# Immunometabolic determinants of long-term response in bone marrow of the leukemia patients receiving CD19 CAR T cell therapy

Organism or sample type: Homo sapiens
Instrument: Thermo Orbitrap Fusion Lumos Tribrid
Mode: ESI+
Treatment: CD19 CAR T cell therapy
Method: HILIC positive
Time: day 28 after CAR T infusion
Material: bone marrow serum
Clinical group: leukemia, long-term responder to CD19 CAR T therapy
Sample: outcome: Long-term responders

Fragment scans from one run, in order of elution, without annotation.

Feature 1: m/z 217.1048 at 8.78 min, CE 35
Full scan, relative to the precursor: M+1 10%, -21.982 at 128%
[81.972, 12%]
[84.080, 45%]
[139.033, 11%]
[158.063, 13%]
[217.104, 100%]

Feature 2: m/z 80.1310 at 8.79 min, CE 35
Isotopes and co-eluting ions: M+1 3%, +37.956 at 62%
[44.046, 31%]
[60.074, 23%]
[61.092, 8%]
[62.088, 100%]

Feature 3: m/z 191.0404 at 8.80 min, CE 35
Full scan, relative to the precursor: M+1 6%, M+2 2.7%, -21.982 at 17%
[42.954, 29%]
[62.982, 67%]
[96.120, 28%]
[103.013, 100%]
[122.953, 33%]
[135.043, 35%]
[139.832, 29%]
[173.201, 34%]
[176.996, 31%]
[191.040, 83%]

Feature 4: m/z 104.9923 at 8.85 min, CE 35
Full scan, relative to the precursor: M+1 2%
[44.049, 100%]
[45.033, 51%]
[58.065, 85%]
[60.081, 79%]
[64.016, 41%]

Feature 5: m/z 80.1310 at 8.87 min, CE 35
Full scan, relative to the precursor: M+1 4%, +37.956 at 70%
[42.042, 7%]
[44.046, 25%]
[60.074, 33%]
[61.092, 6%]
[62.088, 100%]

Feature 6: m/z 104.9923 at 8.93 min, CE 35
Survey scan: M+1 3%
[44.032, 34%]
[44.049, 100%]
[45.033, 32%]
[48.935, 32%]
[56.006, 32%]
[58.065, 67%]
[60.081, 45%]
[64.016, 60%]
[95.049, 52%]

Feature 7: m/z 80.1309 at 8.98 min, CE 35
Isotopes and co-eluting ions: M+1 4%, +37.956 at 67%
[41.064, 6%]
[42.042, 13%]
[44.046, 42%]
[48.074, 7%]
[60.074, 38%]
[62.088, 100%]
[64.074, 5%]

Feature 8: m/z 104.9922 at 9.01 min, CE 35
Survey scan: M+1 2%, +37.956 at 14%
[44.049, 52%]
[58.065, 79%]
[60.081, 66%]
[64.016, 100%]
[95.049, 67%]

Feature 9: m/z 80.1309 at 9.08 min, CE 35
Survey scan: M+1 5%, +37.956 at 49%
[42.042, 7%]
[44.046, 41%]
[50.062, 5%]
[60.074, 23%]
[61.092, 11%]
[62.088, 100%]

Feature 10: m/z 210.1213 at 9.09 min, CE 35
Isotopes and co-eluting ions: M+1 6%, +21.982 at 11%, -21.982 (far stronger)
[45.033, 51%]
[51.065, 40%]
[55.047, 41%]
[81.070, 45%]
[87.044, 100%]
[151.123, 41%]
[157.907, 41%]
[193.094, 70%]

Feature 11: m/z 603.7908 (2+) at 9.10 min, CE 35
[120.081, 67%]
[175.119, 16%]
[284.088, 20%]
[431.156, 16%]
[445.251, 48%]
[574.294, 42%]
[603.791, 65%]
[645.331, 100%]
[646.333, 21%]
[758.414, 29%]

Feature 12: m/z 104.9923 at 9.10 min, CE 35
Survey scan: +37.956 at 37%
[44.049, 92%]
[46.025, 40%]
[58.065, 100%]
[64.016, 53%]
[79.054, 53%]
[95.049, 55%]

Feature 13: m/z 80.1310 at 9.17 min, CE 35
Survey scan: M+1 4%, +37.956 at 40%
[42.042, 12%]
[44.046, 31%]
[60.074, 29%]
[61.092, 11%]
[62.088, 100%]
[67.911, 6%]

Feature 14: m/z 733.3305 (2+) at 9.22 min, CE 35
[185.056, 17%]
[187.071, 14%]
[242.077, 15%]
[445.252, 29%]
[574.294, 23%]
[645.331, 51%]
[733.331, 100%]
[758.415, 30%]
[905.483, 22%]
[1077.531, 19%]

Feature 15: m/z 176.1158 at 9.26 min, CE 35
[60.055, 39%]
[61.052, 6%]
[61.059, 7%]
[70.065, 80%]
[71.068, 100%]
[73.084, 3%]
[116.070, 4%]
[117.073, 10%]
[131.100, 3%]

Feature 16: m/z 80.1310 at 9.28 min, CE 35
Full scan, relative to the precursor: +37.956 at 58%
[42.042, 10%]
[44.046, 31%]
[44.923, 5%]
[49.963, 5%]
[60.074, 31%]
[62.088, 100%]

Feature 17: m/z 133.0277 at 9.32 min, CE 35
[70.065, 100%]
[116.070, 8%]

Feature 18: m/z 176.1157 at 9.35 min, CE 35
[60.055, 38%]
[61.052, 9%]
[61.059, 7%]
[70.065, 81%]
[71.068, 100%]
[116.070, 5%]
[117.073, 10%]

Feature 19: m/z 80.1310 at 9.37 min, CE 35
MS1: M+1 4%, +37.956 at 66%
[42.042, 13%]
[42.909, 6%]
[42.987, 6%]
[44.046, 37%]
[46.011, 6%]
[48.074, 7%]
[60.074, 33%]
[61.092, 10%]
[62.088, 100%]
[77.872, 6%]

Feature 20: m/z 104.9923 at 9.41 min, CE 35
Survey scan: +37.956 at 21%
[44.049, 73%]
[45.978, 51%]
[58.065, 100%]
[60.953, 51%]
[64.016, 78%]
[67.011, 55%]
[77.038, 56%]
[95.049, 87%]

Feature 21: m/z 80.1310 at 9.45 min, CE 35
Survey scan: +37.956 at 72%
[42.042, 7%]
[44.021, 6%]
[44.046, 28%]
[60.074, 24%]
[62.088, 100%]

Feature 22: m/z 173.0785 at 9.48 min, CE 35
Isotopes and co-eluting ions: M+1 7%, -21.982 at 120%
[70.065, 44%]
[86.096, 67%]
[95.060, 45%]
[122.102, 33%]
[168.167, 36%]
[173.078, 100%]

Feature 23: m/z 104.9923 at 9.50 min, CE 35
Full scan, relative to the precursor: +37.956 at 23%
[44.049, 63%]
[58.065, 70%]
[88.949, 43%]
[95.049, 100%]
[97.090, 39%]

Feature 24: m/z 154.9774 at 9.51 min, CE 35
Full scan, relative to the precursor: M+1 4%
[42.944, 28%]
[43.018, 47%]
[67.054, 42%]
[72.937, 46%]
[81.044, 54%]
[83.060, 87%]
[109.039, 37%]
[110.071, 100%]
[142.910, 33%]

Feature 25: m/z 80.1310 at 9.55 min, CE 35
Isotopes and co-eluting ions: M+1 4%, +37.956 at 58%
[42.042, 7%]
[44.046, 42%]
[60.074, 24%]
[61.979, 5%]
[62.088, 100%]

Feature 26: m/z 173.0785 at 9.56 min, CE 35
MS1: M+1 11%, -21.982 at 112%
[46.903, 17%]
[86.096, 26%]
[152.120, 17%]
[173.078, 100%]

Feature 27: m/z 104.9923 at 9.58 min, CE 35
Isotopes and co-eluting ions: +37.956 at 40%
[43.036, 50%]
[44.049, 60%]
[45.033, 77%]
[50.066, 43%]
[53.080, 44%]
[58.065, 100%]
[99.996, 49%]

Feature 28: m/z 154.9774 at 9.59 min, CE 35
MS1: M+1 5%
[43.018, 73%]
[72.937, 69%]
[81.044, 90%]
[82.052, 52%]
[83.060, 77%]
[95.085, 46%]
[110.071, 100%]
[137.048, 52%]

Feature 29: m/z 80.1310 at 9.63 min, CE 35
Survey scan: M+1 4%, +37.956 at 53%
[42.042, 9%]
[44.046, 31%]
[45.075, 5%]
[45.991, 6%]
[60.074, 24%]
[62.088, 100%]
[69.004, 5%]
[69.045, 6%]

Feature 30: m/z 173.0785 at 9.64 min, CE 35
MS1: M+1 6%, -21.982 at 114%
[86.096, 27%]
[95.076, 14%]
[98.977, 14%]
[114.880, 14%]
[119.061, 17%]
[147.100, 16%]
[156.076, 14%]
[173.078, 100%]

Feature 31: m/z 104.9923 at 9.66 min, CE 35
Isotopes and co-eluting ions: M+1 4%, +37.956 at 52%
[57.997, 41%]
[58.065, 57%]
[75.024, 41%]
[85.910, 47%]
[95.049, 100%]
[103.026, 46%]

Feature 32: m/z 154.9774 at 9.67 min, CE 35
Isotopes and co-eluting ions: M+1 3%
[43.018, 95%]
[55.054, 94%]
[67.054, 80%]
[68.057, 76%]
[72.937, 100%]
[81.044, 77%]
[110.071, 81%]

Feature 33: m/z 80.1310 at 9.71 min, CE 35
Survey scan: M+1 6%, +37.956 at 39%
[44.046, 39%]
[56.060, 6%]
[60.074, 29%]
[61.092, 11%]
[62.088, 100%]

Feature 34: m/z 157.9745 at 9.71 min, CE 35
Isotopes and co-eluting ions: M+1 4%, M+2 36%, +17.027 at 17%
[44.049, 31%]
[44.988, 28%]
[56.965, 47%]
[58.065, 100%]
[83.060, 36%]
[95.085, 33%]
[97.075, 35%]
[102.130, 32%]
[110.071, 55%]
[111.074, 32%]

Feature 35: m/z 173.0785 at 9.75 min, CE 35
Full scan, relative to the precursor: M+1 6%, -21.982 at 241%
[43.936, 43%]
[83.962, 46%]
[86.096, 100%]
[91.054, 47%]
[173.078, 64%]

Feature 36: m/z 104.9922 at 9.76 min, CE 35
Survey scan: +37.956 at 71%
[44.049, 100%]
[79.054, 58%]
[95.049, 72%]

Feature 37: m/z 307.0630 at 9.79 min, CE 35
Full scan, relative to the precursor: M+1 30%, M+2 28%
[101.008, 19%]
[119.018, 16%]
[158.998, 14%]
[177.009, 20%]
[201.009, 17%]
[219.020, 27%]
[225.009, 7%]
[243.019, 74%]
[261.030, 100%]
[284.046, 5%]

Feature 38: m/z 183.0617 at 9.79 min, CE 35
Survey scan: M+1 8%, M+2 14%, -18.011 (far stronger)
[40.987, 13%]
[42.034, 6%]
[82.997, 16%]
[100.024, 7%]
[101.008, 99%]
[118.034, 8%]
[119.019, 100%]
[124.024, 29%]
[142.034, 78%]
[160.045, 21%]

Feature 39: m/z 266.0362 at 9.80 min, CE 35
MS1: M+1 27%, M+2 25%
[101.008, 10%]
[119.019, 34%]
[137.029, 8%]
[142.034, 4%]
[179.005, 27%]
[197.015, 4%]
[221.016, 100%]
[239.026, 8%]
[244.032, 21%]

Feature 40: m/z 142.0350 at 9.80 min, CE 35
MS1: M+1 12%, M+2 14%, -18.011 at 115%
[42.930, 100%]
[44.049, 86%]
[45.995, 80%]
[74.938, 82%]
[98.060, 76%]
[136.098, 89%]

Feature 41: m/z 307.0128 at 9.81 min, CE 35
[101.008, 19%]
[119.019, 11%]
[158.998, 13%]
[177.009, 19%]
[182.998, 6%]
[201.009, 16%]
[219.020, 25%]
[225.009, 8%]
[243.019, 71%]
[261.030, 100%]

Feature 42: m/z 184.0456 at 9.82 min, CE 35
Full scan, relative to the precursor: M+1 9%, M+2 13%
[57.070, 21%]
[71.085, 13%]
[103.006, 85%]
[112.027, 15%]
[121.016, 100%]

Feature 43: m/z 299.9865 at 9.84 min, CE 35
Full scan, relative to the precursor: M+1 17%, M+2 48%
[49.995, 44%]
[58.938, 41%]
[89.059, 100%]
[98.975, 75%]
[116.986, 43%]
[178.900, 39%]
[207.909, 45%]

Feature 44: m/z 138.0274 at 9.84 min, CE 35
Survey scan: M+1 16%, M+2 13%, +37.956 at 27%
[42.944, 35%]
[51.265, 39%]
[58.363, 36%]
[65.011, 100%]
[68.637, 35%]
[116.329, 39%]

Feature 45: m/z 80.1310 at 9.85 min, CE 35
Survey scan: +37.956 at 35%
[40.975, 5%]
[42.042, 7%]
[44.046, 35%]
[45.930, 6%]
[45.939, 6%]
[45.946, 6%]
[60.074, 27%]
[61.092, 11%]
[62.088, 100%]
[77.106, 5%]

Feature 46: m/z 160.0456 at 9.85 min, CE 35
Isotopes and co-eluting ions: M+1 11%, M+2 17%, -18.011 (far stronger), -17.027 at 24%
[56.947, 43%]
[101.008, 100%]
[117.130, 50%]
[119.019, 99%]

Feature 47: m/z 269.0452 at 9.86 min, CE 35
[101.008, 14%]
[103.005, 16%]
[104.992, 24%]
[119.019, 12%]
[121.016, 12%]
[162.992, 9%]
[181.002, 24%]
[205.002, 29%]
[223.013, 100%]
[246.028, 14%]

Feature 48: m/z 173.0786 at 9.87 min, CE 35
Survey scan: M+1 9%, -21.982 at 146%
[61.913, 23%]
[66.941, 26%]
[68.974, 25%]
[86.096, 28%]
[95.060, 27%]
[173.078, 100%]

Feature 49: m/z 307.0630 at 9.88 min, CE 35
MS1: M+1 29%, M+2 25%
[101.008, 11%]
[119.019, 11%]
[158.998, 5%]
[177.009, 21%]
[201.009, 7%]
[217.040, 5%]
[219.020, 26%]
[243.019, 26%]
[261.030, 100%]
[284.046, 6%]

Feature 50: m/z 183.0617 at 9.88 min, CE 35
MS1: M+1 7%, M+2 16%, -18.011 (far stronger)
[40.987, 13%]
[59.930, 8%]
[82.997, 14%]
[100.024, 8%]
[101.008, 99%]
[118.034, 8%]
[119.019, 100%]
[124.024, 28%]
[142.035, 77%]
[160.045, 21%]

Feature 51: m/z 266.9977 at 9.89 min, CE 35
[82.998, 5%]
[101.008, 29%]
[119.019, 28%]
[160.994, 7%]
[179.005, 24%]
[184.995, 3%]
[203.005, 12%]
[221.016, 100%]
[244.031, 15%]

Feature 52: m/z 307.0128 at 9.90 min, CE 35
[101.008, 16%]
[119.018, 13%]
[158.998, 9%]
[177.009, 17%]
[182.998, 5%]
[201.009, 16%]
[219.019, 24%]
[225.009, 7%]
[243.019, 75%]
[261.030, 100%]

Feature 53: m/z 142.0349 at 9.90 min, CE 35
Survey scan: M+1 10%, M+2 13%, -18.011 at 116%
[41.545, 67%]
[45.398, 64%]
[46.018, 75%]
[69.335, 62%]
[72.760, 64%]
[77.514, 68%]
[85.617, 67%]
[90.090, 64%]
[115.639, 64%]
[121.016, 100%]

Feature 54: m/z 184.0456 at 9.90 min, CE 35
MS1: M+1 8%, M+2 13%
[40.987, 6%]
[101.008, 25%]
[102.009, 9%]
[119.018, 100%]
[120.019, 23%]
[137.029, 24%]
[138.030, 7%]
[142.034, 24%]
[143.036, 12%]
[161.040, 8%]

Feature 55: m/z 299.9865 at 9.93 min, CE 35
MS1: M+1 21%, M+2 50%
[57.062, 35%]
[84.874, 32%]
[89.059, 47%]
[98.975, 100%]
[108.059, 29%]
[129.147, 33%]
[133.085, 34%]
[171.042, 35%]
[182.985, 31%]
[188.979, 29%]

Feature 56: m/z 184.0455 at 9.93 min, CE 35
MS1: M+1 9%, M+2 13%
[42.961, 28%]
[87.095, 23%]
[91.045, 24%]
[103.005, 85%]
[121.016, 100%]

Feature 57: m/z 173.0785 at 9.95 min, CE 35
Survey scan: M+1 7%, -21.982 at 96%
[43.998, 12%]
[86.096, 29%]
[98.126, 13%]
[99.891, 14%]
[109.890, 14%]
[173.078, 100%]

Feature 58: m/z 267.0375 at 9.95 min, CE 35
[45.033, 4%]
[73.028, 4%]
[82.998, 5%]
[101.008, 34%]
[119.019, 24%]
[160.994, 9%]
[179.005, 21%]
[203.005, 23%]
[221.016, 100%]
[244.032, 12%]

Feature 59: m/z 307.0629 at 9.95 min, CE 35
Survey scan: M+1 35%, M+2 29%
[101.008, 18%]
[119.019, 17%]
[158.998, 12%]
[177.009, 22%]
[201.009, 18%]
[219.020, 28%]
[225.009, 6%]
[243.020, 73%]
[261.030, 100%]
[284.046, 5%]

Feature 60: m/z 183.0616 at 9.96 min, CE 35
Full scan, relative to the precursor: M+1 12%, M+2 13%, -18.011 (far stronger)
[40.987, 11%]
[59.930, 10%]
[82.997, 14%]
[101.008, 93%]
[118.035, 9%]
[119.018, 100%]
[124.024, 33%]
[137.029, 7%]
[142.034, 85%]
[160.045, 19%]

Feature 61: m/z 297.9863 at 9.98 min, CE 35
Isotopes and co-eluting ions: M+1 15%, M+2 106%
[57.070, 54%]
[87.044, 100%]
[123.924, 48%]
[130.049, 59%]
[182.898, 43%]
[213.822, 46%]
[232.752, 51%]

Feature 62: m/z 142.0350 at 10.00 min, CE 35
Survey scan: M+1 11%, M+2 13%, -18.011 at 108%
[44.049, 70%]
[46.032, 65%]
[50.998, 74%]
[81.070, 100%]
[98.028, 73%]
[98.096, 73%]
[103.113, 76%]

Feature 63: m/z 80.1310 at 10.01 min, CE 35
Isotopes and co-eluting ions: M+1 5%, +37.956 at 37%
[42.042, 9%]
[44.046, 28%]
[45.965, 5%]
[58.070, 7%]
[60.050, 6%]
[60.074, 24%]
[62.088, 100%]
[68.894, 6%]

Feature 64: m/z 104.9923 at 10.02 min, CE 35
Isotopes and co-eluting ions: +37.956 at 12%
[44.049, 44%]
[47.975, 58%]
[51.023, 50%]
[58.065, 60%]
[60.950, 48%]
[65.029, 42%]
[95.049, 100%]

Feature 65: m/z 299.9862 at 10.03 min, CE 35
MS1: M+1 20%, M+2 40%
[49.018, 58%]
[85.109, 47%]
[89.059, 92%]
[98.975, 100%]

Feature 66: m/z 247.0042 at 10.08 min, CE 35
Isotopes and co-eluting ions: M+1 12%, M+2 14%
[55.934, 14%]
[69.061, 8%]
[71.009, 8%]
[87.991, 16%]
[104.992, 95%]
[106.001, 25%]
[124.086, 100%]
[140.886, 9%]
[167.982, 10%]
[194.831, 9%]

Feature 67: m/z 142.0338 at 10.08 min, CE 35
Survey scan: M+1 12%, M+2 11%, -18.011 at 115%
[44.049, 14%]
[47.056, 10%]
[48.027, 10%]
[52.979, 11%]
[59.930, 100%]
[100.957, 16%]
[118.967, 20%]
[119.019, 17%]
[124.936, 9%]

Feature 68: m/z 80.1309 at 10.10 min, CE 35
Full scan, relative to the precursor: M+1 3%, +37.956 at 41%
[42.042, 11%]
[44.046, 34%]
[45.968, 7%]
[48.074, 6%]
[60.074, 25%]
[61.092, 9%]
[62.088, 100%]

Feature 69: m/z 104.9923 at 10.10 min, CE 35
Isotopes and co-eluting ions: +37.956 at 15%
[44.049, 54%]
[58.065, 82%]
[60.080, 55%]
[62.888, 48%]
[77.038, 49%]
[95.049, 100%]

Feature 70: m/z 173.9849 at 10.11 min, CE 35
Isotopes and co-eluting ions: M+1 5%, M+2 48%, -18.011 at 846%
[44.049, 47%]
[70.065, 100%]
[72.937, 62%]
[78.937, 35%]
[86.060, 37%]

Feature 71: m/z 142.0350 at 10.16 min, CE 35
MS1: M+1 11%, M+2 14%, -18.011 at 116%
[51.912, 12%]
[59.930, 100%]
[90.021, 15%]
[108.878, 13%]
[118.967, 21%]
[119.019, 17%]

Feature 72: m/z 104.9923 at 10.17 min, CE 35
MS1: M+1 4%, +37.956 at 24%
[45.033, 48%]
[51.023, 65%]
[95.049, 100%]

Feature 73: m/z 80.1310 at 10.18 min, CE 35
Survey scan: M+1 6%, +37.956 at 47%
[44.046, 36%]
[48.074, 7%]
[60.074, 23%]
[61.092, 6%]
[62.088, 100%]

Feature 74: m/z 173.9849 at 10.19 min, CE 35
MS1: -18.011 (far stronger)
[70.065, 96%]
[70.958, 95%]
[72.937, 100%]
[95.950, 58%]
[126.067, 61%]
[132.101, 66%]

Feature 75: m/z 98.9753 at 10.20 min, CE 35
[42.034, 80%]
[42.978, 70%]
[43.018, 95%]
[54.034, 80%]
[55.054, 100%]
[56.965, 85%]
[71.060, 54%]
[81.044, 77%]
[82.028, 72%]
[82.065, 60%]

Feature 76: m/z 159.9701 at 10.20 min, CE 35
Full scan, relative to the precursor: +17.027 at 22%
[43.005, 82%]
[43.018, 100%]
[55.054, 80%]
[55.901, 89%]
[64.913, 81%]
[72.081, 94%]
[82.101, 80%]
[138.881, 100%]

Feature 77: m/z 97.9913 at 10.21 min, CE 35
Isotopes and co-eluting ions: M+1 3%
[41.038, 35%]
[42.034, 44%]
[42.926, 30%]
[43.018, 47%]
[56.049, 72%]
[56.964, 100%]
[57.044, 31%]
[70.065, 64%]

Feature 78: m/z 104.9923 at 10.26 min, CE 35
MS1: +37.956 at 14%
[45.033, 45%]
[58.065, 62%]
[64.015, 37%]
[77.038, 45%]
[95.049, 100%]

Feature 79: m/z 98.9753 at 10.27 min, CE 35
[42.034, 53%]
[43.018, 100%]
[51.033, 53%]
[56.965, 82%]
[71.899, 39%]
[89.948, 40%]

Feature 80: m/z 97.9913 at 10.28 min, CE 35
[42.034, 52%]
[56.049, 37%]
[56.965, 100%]
[70.065, 54%]
[75.058, 34%]

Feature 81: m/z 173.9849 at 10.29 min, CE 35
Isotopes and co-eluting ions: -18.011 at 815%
[43.018, 75%]
[43.044, 63%]
[45.956, 61%]
[56.998, 55%]
[70.958, 100%]
[72.937, 93%]
[86.060, 81%]
[132.848, 67%]

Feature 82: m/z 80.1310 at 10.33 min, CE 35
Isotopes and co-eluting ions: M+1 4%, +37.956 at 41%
[42.042, 9%]
[44.046, 32%]
[53.038, 8%]
[57.971, 5%]
[60.074, 28%]
[61.092, 7%]
[62.088, 100%]
[63.901, 5%]

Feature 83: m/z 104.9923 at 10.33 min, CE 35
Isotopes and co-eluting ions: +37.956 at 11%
[49.986, 36%]
[58.065, 53%]
[60.081, 52%]
[62.046, 30%]
[64.016, 38%]
[68.910, 31%]
[95.049, 100%]
[98.106, 32%]

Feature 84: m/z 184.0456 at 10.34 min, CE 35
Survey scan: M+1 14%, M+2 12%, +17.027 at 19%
[42.953, 18%]
[60.957, 28%]
[74.946, 18%]
[101.008, 58%]
[101.971, 20%]
[119.018, 100%]
[120.019, 27%]
[142.035, 24%]
[150.073, 20%]
[166.877, 18%]

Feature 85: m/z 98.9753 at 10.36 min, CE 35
[42.034, 61%]
[43.018, 100%]
[56.049, 40%]
[56.965, 75%]
[57.899, 38%]
[74.096, 37%]
[81.045, 43%]
[82.065, 36%]

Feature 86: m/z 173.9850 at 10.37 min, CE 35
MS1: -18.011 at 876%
[46.922, 42%]
[53.973, 42%]
[55.015, 48%]
[60.921, 52%]
[69.062, 55%]
[70.065, 80%]
[70.958, 54%]
[72.937, 100%]
[86.060, 94%]
[101.138, 44%]

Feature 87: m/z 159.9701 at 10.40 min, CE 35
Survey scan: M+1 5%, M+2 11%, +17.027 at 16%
[44.937, 65%]
[72.080, 100%]
[131.118, 79%]
[145.039, 59%]
[155.123, 66%]
[157.953, 54%]

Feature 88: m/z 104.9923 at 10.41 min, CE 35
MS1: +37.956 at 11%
[42.932, 30%]
[45.041, 29%]
[48.053, 28%]
[58.065, 44%]
[60.081, 46%]
[76.943, 31%]
[80.994, 33%]
[95.049, 100%]

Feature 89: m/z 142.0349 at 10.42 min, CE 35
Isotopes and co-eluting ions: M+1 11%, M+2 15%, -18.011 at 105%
[44.049, 10%]
[53.970, 7%]
[59.930, 100%]
[78.964, 7%]
[84.877, 8%]
[118.967, 14%]
[119.018, 9%]

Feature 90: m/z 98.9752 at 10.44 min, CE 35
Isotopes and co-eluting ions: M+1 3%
[42.034, 60%]
[42.946, 41%]
[43.018, 100%]
[44.049, 41%]
[55.054, 32%]
[56.965, 39%]
[71.060, 45%]
[81.061, 33%]

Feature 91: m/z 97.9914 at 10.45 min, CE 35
[42.034, 63%]
[56.049, 100%]
[56.964, 86%]
[69.045, 39%]
[70.065, 55%]

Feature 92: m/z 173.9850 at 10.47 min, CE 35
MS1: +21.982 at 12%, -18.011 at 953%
[44.049, 94%]
[55.995, 48%]
[70.065, 89%]
[70.958, 100%]
[72.937, 91%]
[79.984, 54%]

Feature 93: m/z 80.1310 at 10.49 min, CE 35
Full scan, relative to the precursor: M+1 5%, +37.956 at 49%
[42.042, 12%]
[44.046, 28%]
[48.074, 6%]
[60.074, 28%]
[62.088, 100%]
[68.048, 5%]

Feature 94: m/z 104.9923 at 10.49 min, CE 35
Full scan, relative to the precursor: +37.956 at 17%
[40.037, 42%]
[44.049, 50%]
[45.033, 62%]
[58.065, 100%]
[60.081, 68%]
[64.016, 68%]
[64.964, 46%]
[70.960, 46%]
[95.049, 82%]

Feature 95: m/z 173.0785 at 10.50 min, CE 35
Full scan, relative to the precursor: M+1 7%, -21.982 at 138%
[48.928, 13%]
[67.054, 31%]
[86.096, 22%]
[90.903, 39%]
[173.078, 100%]

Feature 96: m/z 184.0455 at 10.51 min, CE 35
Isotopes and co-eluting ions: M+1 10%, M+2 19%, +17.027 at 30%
[46.026, 28%]
[101.008, 90%]
[119.019, 100%]
[119.030, 32%]
[126.066, 32%]

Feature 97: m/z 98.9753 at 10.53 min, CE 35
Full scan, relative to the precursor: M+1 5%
[42.034, 46%]
[43.018, 100%]
[44.980, 27%]
[45.961, 27%]
[56.965, 52%]
[57.070, 30%]
[71.060, 45%]
[82.065, 42%]

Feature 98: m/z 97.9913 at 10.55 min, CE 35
[41.038, 62%]
[42.034, 71%]
[43.018, 56%]
[46.030, 45%]
[48.950, 48%]
[52.951, 39%]
[56.049, 100%]
[56.965, 81%]
[70.065, 75%]
[96.099, 56%]

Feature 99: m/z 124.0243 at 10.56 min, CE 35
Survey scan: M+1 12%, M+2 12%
[42.034, 100%]
[55.087, 8%]
[81.046, 11%]
[83.060, 57%]

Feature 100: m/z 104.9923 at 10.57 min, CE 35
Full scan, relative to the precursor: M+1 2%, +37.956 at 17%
[44.049, 41%]
[45.033, 32%]
[58.065, 96%]
[60.080, 94%]
[95.049, 100%]
